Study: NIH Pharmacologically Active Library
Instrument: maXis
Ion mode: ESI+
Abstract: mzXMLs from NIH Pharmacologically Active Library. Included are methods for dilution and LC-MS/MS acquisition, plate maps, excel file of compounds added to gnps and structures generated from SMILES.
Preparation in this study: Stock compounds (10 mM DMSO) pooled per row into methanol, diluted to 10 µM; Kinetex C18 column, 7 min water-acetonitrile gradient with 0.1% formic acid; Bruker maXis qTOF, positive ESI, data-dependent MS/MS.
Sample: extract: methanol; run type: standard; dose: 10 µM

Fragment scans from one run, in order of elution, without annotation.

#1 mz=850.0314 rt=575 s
- 159.9514 39
- 193.9974 45
- 212.9085 39
- 216.9294 28
- 281.9691 41
- 430.9663 40
- 444.9741 32
- 452.7838 36
- 501.0152 24
- 582.9254 32
- 599.8270 49
- 601.8664 51
- 631.1256 54
- 633.7134 29
- 648.6616 39
- 655.9525 30
- 656.9457 27
- 693.9958 31
- 715.2450 45
- 784.5901 35
- 808.0086 100
- 808.1351 43

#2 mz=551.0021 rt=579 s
- 102.0965 35
- 115.9574 100
- 117.9619 43
- 186.9409 19
- 229.9232 25
- 235.9622 25
- 247.9365 37
- 254.1553 22
- 282.9024 28
- 310.3568 19
- 346.3113 32
- 386.9561 33
- 389.9493 22
- 402.8117 22
- 411.9469 30
- 417.3779 28
- 421.7810 25
- 426.8115 22
- 454.9634 19
- 457.8166 21
- 468.7881 22
- 469.1415 22

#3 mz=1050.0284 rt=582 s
- 122.9907 30
- 129.0538 100
- 241.0768 34
- 561.6237 25
- 577.7086 32
- 651.6905 22
- 656.5885 4
- 690.6127 17
- 705.5844 14
- 707.6267 33
- 709.6295 19
- 773.4960 29
- 786.3081 21
- 816.5422 30
- 870.1929 15
- 873.5722 26
- 896.6121 20
- 919.9941 13
- 929.8791 14
- 944.0012 19
- 944.9738 16
- 1035.1594 12

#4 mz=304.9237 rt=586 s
- 111.0032 51
- 128.9483 55
- 135.0120 5
- 156.8928 39
- 162.8748 58
- 165.9270 39
- 171.9676 45
- 177.8878 35
- 180.8922 100
- 185.9355 33
- 218.7745 52
- 227.8827 62
- 235.8799 35
- 237.8865 50
- 238.8729 47
- 239.8799 49
- 244.1311 18
- 245.8960 42
- 255.8910 58
- 263.9030 35

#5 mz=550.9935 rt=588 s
- 95.0100 45
- 115.9623 100
- 117.9551 36
- 129.1042 45
- 152.9389 57
- 234.8720 44
- 234.9727 41
- 256.0851 42
- 262.0501 47
- 326.9189 64
- 328.3564 43
- 330.9583 41
- 339.9477 53
- 353.0105 40
- 385.8020 45
- 391.9642 35
- 433.9424 44
- 454.9295 49
- 471.4810 36
- 525.9048 47
- 540.8854 61
- 545.9893 56

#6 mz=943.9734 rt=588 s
- 135.1230 34
- 396.8144 18
- 427.8774 29
- 477.8340 25
- 482.7719 25
- 501.6886 25
- 565.8018 29
- 655.6511 40
- 676.4232 22
- 682.7325 25
- 685.5803 32
- 713.6548 28
- 730.7335 20
- 741.6152 27
- 742.1844 25
- 778.6478 19
- 839.0191 22
- 857.6218 22
- 867.1316 22
- 869.1548 22
- 902.0208 27
- 943.9819 100

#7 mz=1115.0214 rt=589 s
- 81.0021 22
- 190.9270 17
- 191.1113 16
- 192.0186 39
- 193.1308 22
- 193.8783 14
- 194.0347 100
- 195.0385 19
- 196.0332 82
- 197.0311 16
- 199.0927 20
- 204.0207 16
- 418.4238 26
- 484.8645 24
- 759.7032 21
- 791.7152 19
- 825.0165 15
- 857.9716 18
- 922.0029 20
- 922.0670 15
- 941.4905 18
- 944.2407 14

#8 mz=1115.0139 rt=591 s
- 194.0322 100
- 195.0368 22
- 196.0367 51
- 197.0283 18
- 200.9957 19
- 202.0059 16
- 245.0898 18
- 280.1475 18
- 287.9060 11
- 379.8401 18
- 422.8530 19
- 431.9342 10
- 543.9407 19
- 653.1919 14
- 685.6846 14
- 722.6372 16
- 792.6005 10
- 862.8877 10
- 885.5799 10
- 921.7227 16
- 922.0092 13
- 935.2595 12

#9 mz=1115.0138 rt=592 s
- 175.0113 21
- 176.0318 15
- 178.0179 17
- 192.0232 21
- 194.0327 100
- 196.0328 98
- 197.0355 36
- 561.2989 14
- 567.6971 22
- 700.1817 22
- 704.6920 17
- 746.8387 17
- 769.9691 14
- 793.0095 18
- 836.6052 23
- 871.6035 14
- 876.3638 13
- 884.5731 20
- 897.9545 18
- 909.5626 16
- 947.8895 19
- 992.6494 20

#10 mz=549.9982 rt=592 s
- 117.9577 62
- 133.9710 53
- 135.9758 77
- 136.1128 55
- 150.9884 66
- 209.8414 53
- 224.9616 55
- 248.9155 55
- 250.9186 80
- 258.9630 47
- 272.0515 100
- 287.6865 62
- 289.0960 70
- 309.2499 52
- 321.9324 56
- 323.2336 72
- 368.9224 55
- 411.9350 86
- 450.7874 48
- 451.9629 48
- 501.8134 62
- 545.9571 72

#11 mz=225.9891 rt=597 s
- 98.9575 40
- 101.9498 46
- 106.9659 55
- 115.9579 48
- 120.9137 52
- 120.9575 38
- 122.9555 57
- 126.8930 39
- 140.9477 52
- 140.9836 35
- 141.9633 59
- 149.0187 38
- 156.9750 100
- 174.9769 46
- 181.9537 59
- 183.1181 38
- 184.9677 40
- 185.9218 41
- 205.8727 41

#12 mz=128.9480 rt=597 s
- 116.9309 100
- 126.9625 100

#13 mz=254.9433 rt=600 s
- 116.9287 82
- 124.9609 48
- 147.0378 70
- 149.9117 34
- 165.0665 40
- 165.8986 38
- 167.9183 100
- 168.9228 45
- 169.9064 43
- 178.9324 58
- 180.8974 45
- 183.9123 73
- 185.9241 42
- 185.9733 38
- 195.0550 49
- 195.9149 41
- 198.9289 53
- 201.9222 44
- 202.8566 48
- 210.8660 44
- 216.9415 44
- 220.9346 46
